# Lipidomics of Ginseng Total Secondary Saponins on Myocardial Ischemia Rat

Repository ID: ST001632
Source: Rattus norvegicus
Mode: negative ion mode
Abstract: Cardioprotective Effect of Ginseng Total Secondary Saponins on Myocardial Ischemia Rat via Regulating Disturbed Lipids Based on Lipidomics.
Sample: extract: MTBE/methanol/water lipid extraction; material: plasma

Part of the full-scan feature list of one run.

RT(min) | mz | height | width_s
9.18 | 585.352 | 8.5e4 | 17
9.18 | 637.353 | 5.8e4 | 17
9.18 | 480.303 | 1.9e4 | 5
9.20 | 480.310 | 1.3e5 | 6
9.20 | 1003.675 | 8.5e4 | 6
9.20 | 713.474 | 4.2e4 | 9
9.20 | 548.297 | 1.3e4 | 4
9.21 | 826.559 | 1.9e4 | 9
9.21 | 704.337 | 1.5e4 | 11
9.23 | 853.578 | 2.0e4 | 12
9.29 | 594.377 | 3.5e5 | 5
9.29 | 662.366 | 1.9e4 | 7
9.45 | 554.384 | 4.7e4 | 7
9.47 | 582.378 | 2.2e5 | 7
9.47 | 650.366 | 1.5e4 | 7
9.49 | 473.283 | 2.1e4 | 5
9.49 | 552.368 | 1.9e4 | 5
9.58 | 655.474 | 8.2e4 | 4
9.58 | 864.614 | 1.3e4 | 5
9.69 | 631.474 | 1.8e4 | 5
9.70 | 607.474 | 2.0e5 | 5
9.70 | 629.456 | 2.6e4 | 5
9.76 | 583.474 | 6.4e4 | 5
9.78 | 723.503 | 8.1e4 | 8
9.78 | 559.474 | 7.1e4 | 5
9.78 | 836.588 | 5.3e4 | 10
9.78 | 853.578 | 4.0e4 | 12
9.78 | 826.559 | 2.5e4 | 9
9.80 | 740.493 | 6.0e4 | 15
9.80 | 713.474 | 3.1e4 | 13
10.00 | 681.297 | 2.6e4 | 5
10.03 | 596.394 | 9.1e4 | 7
10.12 | 622.410 | 3.0e4 | 5
10.18 | 740.493 | 8.2e4 | 9
10.20 | 853.578 | 5.4e4 | 7
10.20 | 713.474 | 4.7e4 | 8
10.20 | 826.559 | 3.5e4 | 7
10.20 | 511.474 | 2.5e4 | 4
10.21 | 465.305 | 1.9e5 | 7
10.21 | 533.292 | 1.9e4 | 7
10.29 | 758.403 | 3.3e4 | 5
10.31 | 776.413 | 1.3e5 | 5
10.31 | 766.385 | 2.5e4 | 7
10.32 | 582.415 | 2.7e4 | 4
10.32 | 793.403 | 2.4e4 | 5
10.36 | 714.478 | 1.6e4 | 9
10.38 | 563.505 | 8.0e4 | 4
10.38 | 723.503 | 6.1e4 | 7
10.38 | 853.578 | 4.6e4 | 8
10.38 | 836.588 | 4.4e4 | 24
10.38 | 826.559 | 3.1e4 | 8
10.47 | 536.342 | 3.5e4 | 5
10.49 | 760.418 | 3.6e5 | 4
10.49 | 750.390 | 1.4e5 | 4
10.49 | 777.408 | 9.5e4 | 4
10.49 | 828.407 | 4.6e4 | 5
10.49 | 714.413 | 2.4e4 | 5
10.49 | 799.430 | 1.5e4 | 4
10.56 | 744.423 | 2.9e6 | 5
10.56 | 761.414 | 1.7e5 | 7
10.56 | 812.412 | 1.0e5 | 7
10.56 | 698.419 | 7.9e4 | 5
10.58 | 734.395 | 5.1e5 | 5
10.58 | 783.436 | 2.4e4 | 5
10.71 | 551.360 | 4.5e4 | 5
10.78 | 624.425 | 5.8e4 | 5
10.83 | 650.441 | 5.1e4 | 7
10.94 | 740.493 | 6.4e4 | 12
10.94 | 713.474 | 3.3e4 | 14
10.94 | 853.578 | 3.1e4 | 10
10.94 | 826.559 | 2.5e4 | 11
10.94 | 744.424 | 1.3e4 | 7
10.98 | 567.537 | 1.8e4 | 5
10.98 | 772.455 | 1.5e4 | 5
11.05 | 509.331 | 1.5e4 | 4
11.09 | 638.441 | 1.4e4 | 5
11.27 | 579.391 | 2.7e5 | 5
11.27 | 625.396 | 6.3e4 | 4
11.27 | 647.378 | 2.9e4 | 5
11.27 | 862.487 | 2.2e4 | 5
11.27 | 879.478 | 1.5e4 | 4
11.31 | 605.407 | 2.2e4 | 7
11.38 | 652.456 | 6.7e4 | 5
11.42 | 655.160 | 3.2e4 | 7
11.42 | 678.472 | 1.4e4 | 7
11.43 | 505.333 | 1.4e4 | 7
11.54 | 828.518 | 3.9e4 | 5
11.54 | 564.345 | 1.6e4 | 5
11.62 | 761.546 | 2.4e4 | 4
11.69 | 719.535 | 4.2e4 | 5
11.69 | 830.499 | 2.1e4 | 5
11.71 | 738.508 | 1.3e4 | 5
11.73 | 607.422 | 2.3e5 | 4
11.73 | 675.410 | 3.4e4 | 5
11.73 | 653.428 | 3.3e4 | 4
11.73 | 819.567 | 2.4e4 | 5
11.73 | 531.351 | 2.2e4 | 5
11.73 | 857.519 | 1.6e4 | 4
11.74 | 745.550 | 4.8e5 | 5
11.74 | 735.522 | 6.4e4 | 5
11.74 | 743.397 | 1.3e4 | 4
11.76 | 740.493 | 9.6e4 | 17
11.76 | 826.559 | 7.0e4 | 14
11.76 | 853.578 | 5.7e4 | 15
11.76 | 813.538 | 5.3e4 | 5
11.76 | 762.541 | 2.5e4 | 5
11.80 | 881.520 | 7.4e4 | 5
11.82 | 713.474 | 7.0e4 | 16
11.82 | 898.561 | 6.7e4 | 5
11.85 | 848.546 | 3.4e4 | 7
11.87 | 798.530 | 3.0e4 | 4
11.87 | 771.567 | 1.7e4 | 5
11.91 | 733.551 | 5.1e4 | 5
11.91 | 774.530 | 4.7e4 | 5
11.93 | 857.518 | 9.7e5 | 5
11.93 | 925.507 | 4.9e4 | 6
11.93 | 428.759 | 3.4e4 | 5
11.94 | 874.560 | 5.0e5 | 5
11.94 | 824.546 | 8.8e4 | 9
11.94 | 942.549 | 2.2e4 | 5
11.94 | 437.280 | 1.9e4 | 5
11.96 | 833.519 | 3.0e5 | 5
11.96 | 901.507 | 2.1e4 | 5
11.98 | 883.535 | 1.7e5 | 6
12.00 | 800.545 | 1.9e5 | 6
12.00 | 763.562 | 2.1e4 | 5
12.00 | 868.533 | 1.3e4 | 6
12.02 | 729.179 | 8.1e4 | 6
12.05 | 826.560 | 8.6e5 | 4
12.05 | 859.535 | 9.5e4 | 5
12.05 | 894.548 | 4.5e4 | 4
12.05 | 413.280 | 2.6e4 | 4
12.05 | 843.551 | 1.4e4 | 4
12.07 | 812.546 | 4.1e4 | 5
12.09 | 918.550 | 7.6e4 | 9
12.10 | 850.560 | 3.7e6 | 5
12.10 | 425.281 | 1.1e5 | 6
12.10 | 788.546 | 5.0e4 | 6
12.10 | 871.536 | 4.6e4 | 6
12.10 | 425.286 | 3.3e4 | 5
12.10 | 840.533 | 3.1e4 | 6
12.10 | 867.552 | 2.7e4 | 6
12.14 | 747.566 | 3.2e6 | 7
12.14 | 737.537 | 2.1e4 | 9
12.14 | 687.545 | 1.3e4 | 6
12.17 | 909.551 | 2.1e5 | 5
12.17 | 815.554 | 7.4e4 | 7
12.17 | 764.557 | 3.0e4 | 8
12.17 | 750.529 | 2.5e4 | 5
12.17 | 635.453 | 2.4e4 | 5
12.19 | 773.582 | 1.9e5 | 5
12.19 | 876.577 | 1.8e5 | 5
12.19 | 713.475 | 1.7e4 | 9
12.19 | 814.561 | 1.4e4 | 4
12.20 | 762.508 | 3.0e4 | 4
12.20 | 740.493 | 1.5e4 | 10
12.20 | 902.592 | 1.5e4 | 4
12.22 | 776.545 | 6.7e4 | 4
12.24 | 894.548 | 7.0e4 | 6
12.24 | 911.567 | 5.1e4 | 5
12.24 | 953.539 | 3.1e4 | 6
12.24 | 827.540 | 2.4e4 | 6
12.24 | 835.534 | 2.4e4 | 5
12.25 | 885.550 | 4.6e6 | 5
12.25 | 826.560 | 3.7e6 | 6
12.25 | 442.775 | 1.5e5 | 6
12.25 | 442.781 | 4.3e4 | 5
12.25 | 816.532 | 2.0e4 | 7
12.27 | 413.280 | 1.1e5 | 7
12.27 | 749.583 | 3.2e4 | 5
12.27 | 413.285 | 3.0e4 | 7
12.27 | 843.551 | 2.0e4 | 9
12.28 | 885.524 | 3.4e4 | 8
12.28 | 834.566 | 1.7e4 | 4
12.28 | 864.577 | 1.4e4 | 9
12.32 | 802.560 | 5.9e6 | 5
12.32 | 861.551 | 1.6e5 | 7
12.32 | 401.280 | 1.5e5 | 6
12.32 | 803.544 | 6.6e4 | 9
12.32 | 401.285 | 5.1e4 | 5
12.32 | 803.622 | 1.6e4 | 6
12.33 | 792.533 | 3.3e4 | 9
12.33 | 803.599 | 1.8e4 | 5
12.35 | 819.551 | 3.4e4 | 9
12.35 | 738.509 | 1.7e4 | 6
12.36 | 852.577 | 3.2e5 | 11
12.36 | 870.549 | 7.5e4 | 10
12.36 | 862.598 | 2.7e4 | 6
12.38 | 828.576 | 1.2e6 | 6
12.38 | 414.288 | 4.6e4 | 6
12.38 | 764.546 | 1.8e4 | 4
12.38 | 761.583 | 1.7e4 | 6
12.38 | 818.548 | 1.4e4 | 7
12.40 | 746.514 | 5.7e4 | 5
12.40 | 714.509 | 4.1e4 | 4
12.40 | 896.564 | 3.7e4 | 6
12.40 | 764.525 | 1.7e4 | 5
12.40 | 845.567 | 1.6e4 | 8
12.41 | 887.566 | 4.0e5 | 4
12.41 | 840.576 | 2.4e5 | 5
12.41 | 810.566 | 1.8e5 | 5
12.41 | 911.566 | 8.2e4 | 4
12.41 | 790.561 | 2.8e4 | 6
12.41 | 772.529 | 2.0e4 | 4
12.43 | 851.629 | 3.3e4 | 5
12.43 | 899.566 | 1.8e4 | 6
12.44 | 812.582 | 2.4e5 | 7
12.44 | 836.583 | 3.5e4 | 16
12.46 | 878.591 | 2.8e6 | 7
12.46 | 439.296 | 8.4e4 | 7
12.46 | 439.302 | 2.4e4 | 6
12.48 | 946.580 | 1.2e5 | 6
12.48 | 868.564 | 5.1e4 | 6
12.48 | 895.582 | 3.6e4 | 7
12.49 | 816.577 | 1.6e5 | 6
12.49 | 904.607 | 2.1e4 | 6
12.49 | 786.567 | 1.8e4 | 5
12.49 | 906.585 | 1.6e4 | 6
12.51 | 838.597 | 2.3e5 | 5
12.51 | 803.197 | 1.6e5 | 5
12.51 | 913.582 | 1.2e5 | 4
12.51 | 788.582 | 4.8e4 | 4
12.51 | 864.613 | 2.0e4 | 8
12.53 | 778.560 | 7.7e5 | 4
12.53 | 775.597 | 6.1e5 | 4
12.53 | 722.514 | 8.3e4 | 4
12.53 | 846.548 | 4.5e4 | 4
12.54 | 843.584 | 3.2e4 | 7
12.54 | 748.530 | 3.1e4 | 7
12.54 | 814.599 | 2.0e4 | 5
12.54 | 842.593 | 2.0e4 | 6
12.54 | 795.551 | 1.6e4 | 5
12.54 | 790.541 | 1.5e4 | 4
12.54 | 837.551 | 1.4e4 | 4
12.56 | 804.576 | 1.0e6 | 6
12.56 | 880.609 | 2.4e5 | 5
12.56 | 872.564 | 5.0e4 | 4
12.56 | 801.614 | 2.6e4 | 6
12.56 | 805.560 | 2.2e4 | 10
12.56 | 794.548 | 1.3e4 | 6
12.57 | 922.581 | 9.8e4 | 7
12.57 | 844.564 | 5.8e4 | 6
12.57 | 402.288 | 3.3e4 | 6
12.59 | 854.591 | 8.6e6 | 6
12.59 | 427.296 | 2.4e5 | 6
12.59 | 871.584 | 4.7e4 | 6
12.59 | 855.568 | 3.1e4 | 6
12.59 | 804.535 | 1.7e4 | 5
12.59 | 854.815 | 1.5e4 | 5
12.59 | 855.716 | 1.4e4 | 5
12.59 | 854.832 | 1.4e4 | 5
12.59 | 854.860 | 1.4e4 | 5
12.59 | 855.451 | 1.3e4 | 5
12.59 | 854.894 | 1.3e4 | 5
12.61 | 427.302 | 7.6e4 | 8
12.61 | 827.630 | 2.3e4 | 8
12.61 | 892.609 | 1.3e4 | 6
12.64 | 582.511 | 5.6e4 | 4
12.65 | 830.591 | 6.2e6 | 7
12.65 | 415.296 | 1.6e5 | 7
12.65 | 853.645 | 5.9e4 | 9
12.65 | 415.301 | 5.3e4 | 7
12.65 | 831.642 | 2.0e4 | 6
12.65 | 831.617 | 1.6e4 | 6
12.65 | 869.602 | 1.3e4 | 7
12.67 | 848.587 | 2.4e4 | 11
12.67 | 831.667 | 1.6e4 | 6
12.67 | 864.613 | 1.3e4 | 11
12.69 | 898.580 | 1.2e5 | 10
12.70 | 880.608 | 2.3e5 | 6
12.70 | 766.541 | 9.1e4 | 6
12.70 | 820.564 | 6.2e4 | 8
12.72 | 847.583 | 4.8e4 | 12
12.72 | 792.577 | 2.2e4 | 6
12.72 | 716.525 | 1.9e4 | 6
12.72 | 832.576 | 1.5e4 | 9
12.73 | 856.608 | 1.0e6 | 8
12.73 | 774.546 | 5.6e4 | 6
12.73 | 866.629 | 4.2e4 | 9
12.73 | 428.304 | 3.9e4 | 8
12.75 | 868.608 | 2.0e5 | 7
12.75 | 838.598 | 9.9e4 | 5
12.75 | 764.582 | 9.9e4 | 5
12.75 | 742.541 | 8.7e4 | 5
12.75 | 818.593 | 4.0e4 | 8
12.75 | 762.567 | 3.4e4 | 5
12.75 | 789.614 | 2.6e4 | 5
12.77 | 788.582 | 3.3e4 | 6
12.78 | 790.598 | 2.1e5 | 6
12.78 | 840.613 | 2.1e5 | 5
12.78 | 924.597 | 4.4e4 | 9
12.78 | 841.645 | 3.2e4 | 5
12.78 | 858.585 | 2.8e4 | 5
12.78 | 846.580 | 2.5e4 | 9
12.78 | 908.601 | 1.5e4 | 4
12.80 | 844.608 | 2.7e5 | 6
12.80 | 873.599 | 2.3e4 | 7
12.80 | 912.596 | 2.2e4 | 6
12.80 | 885.551 | 1.8e4 | 12
12.82 | 882.623 | 5.2e5 | 5
12.82 | 776.561 | 3.8e4 | 8
12.82 | 802.561 | 3.1e4 | 13
12.82 | 950.612 | 2.6e4 | 5
12.82 | 441.312 | 1.8e4 | 4
12.82 | 892.644 | 1.7e4 | 5
12.82 | 814.598 | 1.6e4 | 5
12.82 | 872.597 | 1.4e4 | 4
12.82 | 899.615 | 1.4e4 | 7
12.83 | 816.613 | 3.7e4 | 5
12.85 | 750.546 | 1.9e5 | 5
12.85 | 827.565 | 1.8e4 | 15
12.85 | 870.625 | 1.5e4 | 6
12.87 | 806.591 | 1.3e6 | 4
12.87 | 874.580 | 8.1e4 | 5
12.87 | 403.296 | 3.6e4 | 4
12.87 | 796.564 | 2.4e4 | 4
12.87 | 803.565 | 1.6e4 | 16
12.87 | 818.532 | 1.4e4 | 4
12.87 | 942.568 | 1.3e4 | 5
12.88 | 823.583 | 3.7e4 | 6
12.88 | 700.530 | 1.8e4 | 5
12.90 | 803.629 | 1.6e5 | 8
12.90 | 416.304 | 6.7e4 | 5
12.90 | 822.580 | 3.7e4 | 6
12.90 | 752.562 | 3.5e4 | 4
12.90 | 908.639 | 2.7e4 | 6
12.90 | 414.822 | 1.7e4 | 8
12.90 | 416.309 | 1.7e4 | 5
12.92 | 832.607 | 2.1e6 | 5
12.92 | 829.645 | 5.4e5 | 8
12.92 | 877.216 | 5.1e5 | 5
12.92 | 900.596 | 1.1e5 | 7
12.92 | 849.599 | 4.6e4 | 6
12.92 | 726.546 | 2.2e4 | 6
12.92 | 871.616 | 2.1e4 | 8
12.92 | 438.608 | 1.6e4 | 5
12.93 | 858.624 | 3.0e5 | 7
12.93 | 833.590 | 3.3e4 | 5
12.95 | 855.659 | 3.5e6 | 6
12.95 | 923.648 | 1.6e5 | 8
12.95 | 427.830 | 9.4e4 | 6
12.95 | 845.632 | 6.9e4 | 8
12.95 | 872.651 | 5.7e4 | 8
12.95 | 427.836 | 3.2e4 | 6
12.95 | 856.594 | 1.4e4 | 11
12.95 | 892.645 | 1.3e4 | 7
12.96 | 897.632 | 5.1e4 | 9
12.96 | 894.673 | 1.5e4 | 7
12.96 | 939.622 | 1.5e4 | 7
12.98 | 610.542 | 2.1e4 | 5
12.98 | 926.612 | 1.5e4 | 9
12.98 | 991.636 | 1.4e4 | 8
13.00 | 884.640 | 3.1e4 | 10
13.00 | 913.620 | 1.4e4 | 8
13.01 | 744.556 | 1.7e4 | 5
13.03 | 910.655 | 3.2e4 | 5
13.03 | 820.607 | 2.1e4 | 6
13.03 | 852.657 | 1.4e4 | 5
13.05 | 527.448 | 2.3e4 | 4
13.05 | 831.663 | 1.7e4 | 6
13.06 | 778.577 | 7.0e4 | 5
13.06 | 875.687 | 6.2e4 | 5
13.06 | 826.559 | 3.9e4 | 16
13.06 | 846.622 | 3.5e4 | 6
13.06 | 804.592 | 2.6e4 | 9
13.06 | 866.628 | 2.1e4 | 5
13.06 | 715.471 | 1.7e4 | 17
13.06 | 853.577 | 1.4e4 | 16
13.08 | 817.644 | 8.7e4 | 5
13.08 | 792.614 | 2.3e4 | 5
13.10 | 868.644 | 6.3e4 | 5
13.10 | 894.660 | 3.2e4 | 6
13.10 | 885.631 | 1.6e4 | 6
13.10 | 818.630 | 1.4e4 | 7
13.12 | 869.676 | 3.9e4 | 6
13.12 | 860.651 | 3.4e4 | 6
13.12 | 833.631 | 3.3e4 | 7
13.12 | 920.676 | 2.5e4 | 4
13.13 | 843.659 | 5.7e5 | 7
13.13 | 911.647 | 9.5e4 | 7
13.13 | 421.830 | 2.1e4 | 7
13.13 | 901.619 | 1.6e4 | 6
13.15 | 872.684 | 3.6e4 | 5
13.17 | 851.613 | 1.8e4 | 4
13.17 | 824.595 | 1.7e4 | 4
13.19 | 834.623 | 2.8e5 | 5
13.19 | 860.639 | 1.1e5 | 5
13.19 | 902.610 | 4.9e4 | 4
13.19 | 928.625 | 1.3e4 | 3
13.21 | 780.592 | 4.6e4 | 5
13.21 | 936.671 | 2.8e4 | 4
13.21 | 910.655 | 2.7e4 | 4
13.22 | 941.637 | 2.3e4 | 11
13.24 | 925.663 | 2.6e5 | 11
13.24 | 874.666 | 9.9e4 | 11
13.24 | 831.640 | 4.5e4 | 7
13.24 | 896.687 | 2.9e4 | 13
13.24 | 858.717 | 2.3e4 | 6
13.25 | 857.675 | 6.2e6 | 7
13.25 | 428.838 | 1.9e5 | 7
